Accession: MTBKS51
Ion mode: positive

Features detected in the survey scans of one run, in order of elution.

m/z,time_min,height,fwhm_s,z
753.094,3.35,8.9e1,3,1
988.233,3.35,8.6e1,2,-
623.177,3.35,8.0e1,2,-
204.127,3.35,5.9e1,3,-
138.130,3.35,5.8e1,3,-
1043.143,3.35,5.7e1,3,-
234.104,3.35,4.6e1,5,-
1310.295,3.35,4.0e1,2,-
745.109,3.35,3.8e1,3,-
897.137,3.35,3.5e1,2,-
209.060,3.36,1.1e2,4,-
449.069,3.36,9.1e1,3,-
737.214,3.36,6.0e1,2,-
950.061,3.36,6.0e1,3,-
401.103,3.36,5.0e1,3,-
916.149,3.36,4.8e1,3,1
951.052,3.36,4.4e1,3,-
352.092,3.36,3.8e1,3,-
1265.248,3.36,3.4e1,2,-
351.102,3.36,3.3e1,3,-
1000.123,3.36,3.3e1,3,-
504.995,3.37,6.9e1,4,1
259.120,3.37,3.5e1,5,-
393.071,3.37,6.0e1,3,-
259.126,3.37,3.3e1,5,-
391.093,3.37,3.2e1,4,-
427.031,3.38,6.3e1,3,-
426.022,3.39,1.0e2,2,-
211.062,3.39,8.5e1,3,-
354.005,3.42,6.6e1,3,1
139.036,3.42,5.2e1,3,-
411.092,3.42,1.1e2,3,-
341.147,3.42,4.0e1,4,-
487.058,3.42,3.6e1,3,-
757.229,3.56,9.8e1,4,-
102.015,3.57,4.6e1,22,-
141.960,3.59,9.8e1,64,-
186.959,3.59,7.7e1,25,-
158.004,3.63,9.4e1,26,-
111.983,3.63,3.8e1,11,-
193.054,3.67,4.5e1,3,-
351.109,3.69,3.7e1,3,-
182.977,3.69,3.6e1,3,-
125.025,3.70,4.8e1,3,-
387.140,3.70,3.6e1,4,-
202.124,3.70,3.9e1,4,-
353.138,3.71,7.2e1,2,-
1137.315,3.75,7.3e1,7,1
370.121,3.76,5.0e1,8,-
516.185,3.79,9.0e1,3,1
154.994,3.81,3.3e1,7,-
423.123,3.81,5.2e1,4,-
236.134,3.82,8.0e1,3,-
602.098,3.83,1.2e2,3,1
993.269,3.83,1.1e2,2,2
378.030,3.83,9.8e1,3,-
209.072,3.83,8.8e1,3,-
1186.338,3.83,8.2e1,2,-
415.087,3.83,7.4e1,2,-
1213.310,3.83,5.8e1,3,-
145.050,3.83,5.0e1,3,-
799.195,3.83,5.0e1,3,-
233.087,3.83,4.2e1,3,-
488.065,3.83,3.4e1,4,-
163.059,3.83,3.4e1,3,-
868.205,3.83,3.3e1,2,-
414.085,3.84,1.0e2,3,2
418.170,3.84,8.7e1,3,-
599.161,3.84,6.7e1,3,-
174.971,3.84,6.3e1,5,-
373.118,3.84,6.1e1,5,-
674.135,3.84,5.5e1,3,-
573.149,3.84,4.5e1,3,-
663.129,3.84,3.4e1,4,-
349.071,3.84,3.2e1,2,-
381.115,3.86,5.1e1,4,-
431.116,3.87,5.9e1,2,-
423.082,3.88,8.7e1,3,-
319.148,3.88,7.9e1,3,-
398.116,3.88,7.6e1,3,-
382.105,3.88,5.6e1,3,-
757.227,3.89,5.5e1,3,-
177.079,3.89,5.0e1,3,-
266.128,3.90,4.3e1,3,-
355.179,3.91,7.0e1,3,-
154.989,3.92,3.3e1,6,-
373.126,3.95,6.9e1,3,-
102.016,3.95,3.6e1,6,-
405.157,3.97,1.1e2,3,-
175.041,3.97,5.7e1,3,-
409.112,3.97,1.2e2,3,-
790.285,3.97,8.9e1,2,1
432.189,3.97,4.7e1,3,-
320.025,3.97,4.4e1,2,-
242.105,3.97,3.8e1,3,-
386.119,3.98,1.1e2,5,1
369.115,3.98,8.9e1,5,-
700.283,3.98,6.1e1,4,-
338.014,3.98,5.2e1,3,-
339.018,3.98,3.3e1,3,-
341.140,3.99,9.4e1,3,-
369.119,3.99,6.3e1,6,-
225.149,4.01,5.8e1,3,-
843.339,4.01,3.4e1,4,-
354.118,4.02,5.7e1,2,-
191.035,4.03,6.1e1,3,-
492.150,4.07,6.1e1,3,-
757.226,4.09,9.4e1,5,1
182.980,4.13,3.4e1,4,-
595.171,4.14,7.3e1,6,-
1375.364,4.15,6.2e1,3,1
339.108,4.15,4.9e1,4,-
617.607,4.15,4.5e1,2,-
698.636,4.16,1.0e2,4,2
1181.318,4.16,5.9e1,4,1
1396.288,4.16,3.4e1,4,1
1342.351,4.17,5.0e1,5,-
684.151,4.17,3.4e1,3,-
111.985,4.18,3.2e1,13,-
1374.375,4.20,5.1e1,6,-
1373.390,4.21,8.1e1,4,-
484.190,4.21,5.7e1,3,-
476.310,4.22,3.7e1,3,-
154.991,4.23,3.8e1,16,-
648.084,4.25,7.5e1,3,1
520.182,4.25,4.9e1,3,-
699.179,4.27,1.1e2,3,-
377.053,4.27,9.6e1,4,-
361.087,4.27,5.7e1,4,-
301.977,4.27,4.4e1,3,-
418.070,4.27,4.1e1,4,-
231.049,4.28,1.2e2,3,-
698.178,4.28,1.2e2,2,-
127.040,4.28,1.1e2,4,1
417.077,4.28,1.1e2,3,-
376.046,4.28,8.4e1,3,-
345.118,4.28,5.8e1,4,-
109.027,4.28,4.2e1,3,-
449.114,4.30,1.2e2,3,-
1362.389,4.31,4.3e1,4,-
625.176,4.33,4.5e1,3,-
235.557,4.34,6.8e1,2,-
741.228,4.35,6.1e1,4,1
237.191,4.35,6.1e1,4,-
772.271,4.36,9.7e1,3,1
808.163,4.36,3.7e1,3,-
809.161,4.36,3.6e1,5,-
315.138,4.38,5.1e1,3,-
520.334,4.38,3.7e1,3,-
186.959,4.40,7.7e1,8,-
477.192,4.40,3.6e1,3,-
443.300,4.41,9.1e1,3,-
154.992,4.41,4.1e1,7,-
102.014,4.42,4.4e1,32,-
207.067,4.42,3.2e1,8,-
512.208,4.43,5.2e1,4,-
426.084,4.45,3.6e1,3,-
205.046,4.46,8.1e1,4,-
401.116,4.46,6.3e1,3,-
239.063,4.46,5.3e1,4,-
880.202,4.46,4.5e1,3,-
547.148,4.46,9.6e1,4,-
206.052,4.46,8.8e1,3,-
558.197,4.46,5.9e1,2,-
422.022,4.46,5.3e1,3,-
453.042,4.46,3.7e1,4,-
533.001,4.46,3.7e1,4,-
421.017,4.47,8.4e1,4,-
441.181,4.47,4.3e1,3,-
412.216,4.49,4.1e1,3,-
111.984,4.52,3.9e1,4,-
165.129,4.55,5.4e1,3,-
225.150,4.56,9.9e1,3,-
441.121,4.56,5.9e1,4,-
189.129,4.56,4.2e1,3,-
575.184,4.57,5.8e1,3,-
933.269,4.57,4.2e1,2,-
528.057,4.61,6.3e1,5,-
632.082,4.61,5.3e1,3,-
111.986,4.63,3.6e1,4,-
130.968,4.64,9.7e1,62,-
503.194,4.65,6.5e1,4,1
158.004,4.66,1.0e2,58,-
102.015,4.66,4.9e1,22,-
219.102,4.68,7.8e1,4,-
130.009,4.72,5.8e1,62,-
374.143,4.73,9.8e1,5,-
410.031,4.74,6.1e1,4,-
186.959,4.74,8.8e1,24,-
237.111,4.74,5.7e1,4,-
110.019,4.76,3.7e1,15,-
186.956,4.78,8.0e1,6,-
188.111,4.79,3.8e1,3,-
355.119,4.80,9.6e1,5,1
128.953,4.80,8.5e1,60,-
325.107,4.80,5.1e1,6,-
575.182,4.83,5.3e1,5,-
154.990,4.84,4.7e1,18,-
111.986,4.84,4.1e1,12,-
412.013,4.87,7.7e1,5,-
229.980,4.87,6.1e1,3,-
589.118,4.87,4.9e1,4,-
1143.212,4.88,9.2e1,3,1
413.015,4.88,7.3e1,4,-
1043.221,4.88,6.4e1,3,1
1070.182,4.88,5.2e1,4,-
803.150,4.88,4.8e1,3,-
619.079,4.89,9.8e1,4,1
695.156,4.89,8.4e1,5,-
369.099,4.89,8.2e1,5,-
1399.245,4.89,8.1e1,4,1
426.163,4.89,8.0e1,4,-
413.021,4.89,7.1e1,8,-
731.148,4.89,6.5e1,2,-
541.115,4.89,5.5e1,3,-
661.137,4.89,4.7e1,3,-
1388.286,4.89,4.5e1,3,-
1081.177,4.89,4.5e1,4,-
713.160,4.89,4.3e1,4,-
357.083,4.89,4.1e1,3,-
1379.380,4.89,3.9e1,2,-
1429.258,4.89,3.5e1,4,-
602.073,4.89,3.4e1,9,-
1085.160,4.89,3.4e1,3,-
1021.250,4.90,1.2e2,3,-
665.138,4.90,1.2e2,3,-
531.112,4.90,1.1e2,4,-
503.121,4.90,9.8e1,4,1
547.143,4.90,8.9e1,3,-
663.125,4.90,8.3e1,3,-
634.114,4.90,6.8e1,4,-
1361.334,4.90,6.8e1,3,-
683.167,4.90,5.9e1,4,-
870.179,4.90,5.8e1,2,-
327.074,4.90,5.5e1,9,-
871.190,4.90,5.4e1,4,-
1048.707,4.90,5.2e1,2,2
1383.295,4.90,4.3e1,3,-
1005.229,4.90,3.9e1,3,-
1218.250,4.90,3.7e1,2,-
533.130,4.90,3.5e1,4,-
559.101,4.90,3.4e1,4,-
677.141,4.90,3.3e1,3,-
575.176,4.90,3.3e1,10,-
651.129,4.90,3.2e1,2,-
663.131,4.90,7.9e1,5,-
664.133,4.90,7.3e1,3,-
733.098,4.90,7.2e1,3,-
696.171,4.90,7.0e1,2,-
147.044,4.90,5.9e1,5,-
1755.341,4.90,4.2e1,3,-
1058.151,4.90,3.7e1,6,-
865.179,4.90,3.7e1,3,-
331.119,4.91,9.0e1,5,-
359.114,4.91,7.7e1,5,-
809.331,4.91,6.3e1,4,1
655.216,4.91,4.6e1,3,-
1072.177,4.91,4.3e1,4,-
394.014,4.92,7.0e1,5,-
720.122,4.92,6.7e1,4,-
457.110,4.92,5.4e1,3,-
257.103,4.92,4.7e1,4,-
229.976,4.93,7.2e1,4,-
351.020,4.93,5.9e1,10,-
825.326,4.93,5.4e1,5,-
179.071,4.93,3.6e1,3,-
251.188,4.94,5.3e1,9,-
973.166,4.96,3.2e1,4,-
1313.252,4.96,3.2e1,5,-
739.092,4.97,1.2e2,3,1
372.129,4.97,1.1e2,3,-
342.089,4.97,7.2e1,4,-
355.066,4.97,6.8e1,4,-
732.090,4.97,5.0e1,6,-
718.063,4.97,4.4e1,4,-
547.149,4.97,4.3e1,5,-
749.094,4.97,3.6e1,4,-
767.099,4.97,3.5e1,4,-
682.157,4.97,3.3e1,3,-
331.118,4.98,5.7e1,4,-
1019.232,4.98,4.9e1,3,-
690.094,4.98,3.5e1,5,-
600.060,4.98,3.2e1,9,-
1128.092,4.99,4.2e1,4,1
518.143,4.99,3.6e1,3,-
394.002,5.00,9.1e1,5,-
433.038,5.00,3.3e1,2,-
1181.313,5.01,8.8e1,5,1
559.202,5.01,3.2e1,4,-
538.235,5.06,4.4e1,4,-
182.191,5.07,8.8e1,4,-
191.038,5.07,3.8e1,4,-
102.018,5.10,3.9e1,6,-
186.959,5.11,8.2e1,11,-
559.206,5.13,5.2e1,4,-
207.142,5.13,3.4e1,5,-
130.009,5.14,6.3e1,20,-
154.990,5.15,4.8e1,11,-
384.151,5.20,1.0e2,4,-
518.029,5.20,6.1e1,5,-
369.121,5.21,7.9e1,6,-
437.065,5.22,1.2e2,5,-
408.116,5.22,4.5e1,3,-
124.114,5.22,4.2e1,5,-
561.170,5.23,4.6e1,4,-
238.095,5.23,6.6e1,4,-
141.958,5.24,6.2e1,5,-
400.142,5.24,4.7e1,7,-
355.105,5.26,1.0e2,3,-
807.265,5.27,3.3e1,6,-
472.161,5.28,3.2e1,4,-
102.015,5.30,4.0e1,21,-
747.331,5.32,6.8e1,6,1
487.129,5.32,4.0e1,4,1
823.350,5.33,6.8e1,6,-
237.115,5.33,5.5e1,4,-
237.111,5.34,4.2e1,4,-
839.343,5.34,1.1e2,4,1
825.341,5.34,3.4e1,3,-
502.168,5.40,6.2e1,4,-
102.015,5.40,5.6e1,8,-
111.982,5.40,4.5e1,4,-
154.992,5.40,4.4e1,14,-
141.961,5.41,8.0e1,40,-
692.117,5.41,6.9e1,6,-
1216.408,5.42,5.8e1,4,-
631.143,5.42,5.6e1,4,-
693.117,5.42,5.1e1,6,-
638.245,5.42,4.6e1,4,1
1223.341,5.42,4.4e1,5,-
687.132,5.42,3.9e1,6,-
623.171,5.42,3.3e1,5,-
624.227,5.43,9.6e1,7,-
615.176,5.43,5.3e1,4,-
1207.356,5.43,4.4e1,4,-
557.170,5.44,4.7e1,5,-
112.017,5.44,4.2e1,14,-
579.181,5.44,3.3e1,5,-
663.150,5.45,3.3e1,5,-
559.162,5.46,8.1e1,6,-
111.987,5.53,3.3e1,6,-
611.210,5.55,3.7e1,7,-
102.014,5.60,5.5e1,16,-
154.992,5.60,5.2e1,23,-
186.958,5.64,8.6e1,32,-
561.164,5.64,5.7e1,7,-
442.098,5.64,3.7e1,5,-
111.987,5.71,3.5e1,7,-
687.139,5.72,3.4e1,4,-
777.337,5.72,8.2e1,4,1
130.011,5.72,6.3e1,5,-
647.116,5.73,7.4e1,10,1
615.176,5.73,5.3e1,8,-
351.106,5.74,1.1e2,8,-
141.960,5.74,7.6e1,19,-
617.149,5.74,7.5e1,6,-
441.052,5.74,5.0e1,7,-
561.165,5.74,3.8e1,3,-
559.168,5.74,3.7e1,5,-
631.150,5.74,3.4e1,7,-
351.109,5.75,1.1e2,6,-
610.219,5.75,4.3e1,7,-
693.113,5.75,3.4e1,7,-
646.105,5.76,7.9e1,5,-
309.231,5.76,4.6e1,6,-
687.125,5.76,3.5e1,5,-
624.239,5.76,3.3e1,4,-
111.985,5.83,3.6e1,20,-
186.958,5.84,8.7e1,15,-
159.968,5.84,3.2e1,11,-
335.056,5.85,3.5e1,7,-
478.124,5.89,1.0e2,6,1
502.084,5.89,7.9e1,8,-
955.246,5.89,9.6e1,6,1
524.133,5.89,8.4e1,6,1
536.041,5.89,7.1e1,6,-
170.103,5.89,5.9e1,6,-
899.249,5.89,5.9e1,4,-
1009.162,5.89,4.9e1,7,-
449.079,5.89,4.7e1,7,-
436.116,5.89,4.5e1,4,-
121.103,5.89,4.3e1,7,-
767.154,5.89,3.7e1,3,-
433.076,5.89,3.6e1,7,-
892.308,5.90,6.5e1,6,1
380.156,5.90,4.8e1,6,-
592.195,5.90,4.6e1,5,-
979.215,5.90,4.0e1,5,1
929.214,5.90,3.5e1,6,-
768.151,5.90,3.2e1,5,-
766.141,5.91,6.8e1,4,-
891.286,5.92,5.3e1,4,-
186.131,5.92,4.7e1,7,-
535.042,5.92,4.6e1,4,-
957.237,5.93,3.3e1,3,-
474.163,5.94,6.5e1,5,-
592.186,5.94,4.3e1,4,1
899.257,5.95,5.0e1,3,-
453.078,5.96,6.8e1,4,-
454.080,5.97,4.6e1,2,-
